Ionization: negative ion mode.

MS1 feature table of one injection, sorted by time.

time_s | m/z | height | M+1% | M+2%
1002 | 901.657 | 2.7e1 | - | -
1002 | 160.839 | 1.4e1 | - | -
1002 | 627.434 | 1.0e1 | - | -
1003 | 700.481 | 7.7e0 | - | -
1003 | 806.621 | 7.1e0 | - | -
1003 | 465.339 | 2.6e1 | - | -
1003 | 169.872 | 7.1e0 | - | -
1004 | 572.418 | 3.7e1 | - | -
1004 | 681.516 | 2.6e1 | - | -
1004 | 714.176 | 1.7e1 | - | -
1004 | 395.255 | 1.0e1 | - | -
1005 | 263.163 | 3.4e1 | - | -
1005 | 182.986 | 1.6e1 | - | -
1005 | 162.840 | 1.4e1 | - | -
1005 | 807.609 | 1.3e1 | - | -
1005 | 453.330 | 1.3e1 | - | -
1005 | 216.840 | 1.1e1 | - | -
1005 | 102.929 | 1.1e1 | - | -
1005 | 764.538 | 8.1e0 | - | -
1005 | 673.464 | 6.7e0 | - | -
1005 | 120.900 | 7.7e0 | - | -
1006 | 293.174 | 2.5e1 | - | -
1006 | 714.491 | 2.0e1 | - | -
1006 | 118.899 | 1.9e1 | - | -
1006 | 479.359 | 1.0e1 | - | -
1006 | 845.579 | 1.1e1 | - | -
1006 | 861.602 | 9.1e0 | - | -
1007 | 325.184 | 3.4e1 | - | -
1007 | 218.822 | 2.9e1 | - | -
1007 | 144.922 | 4.4e1 | - | -
1007 | 201.855 | 2.7e1 | - | -
1007 | 407.269 | 1.8e1 | - | -
1007 | 425.098 | 8.1e0 | - | -
1007 | 561.410 | 5.1e0 | - | -
1008 | 184.864 | 2.3e1 | - | -
1008 | 759.514 | 6.4e0 | - | -
1009 | 198.864 | 1.4e1 | - | -
1009 | 638.157 | 6.1e0 | - | -
1009 | 485.274 | 3.4e1 | - | -
1009 | 901.669 | 2.4e1 | - | -
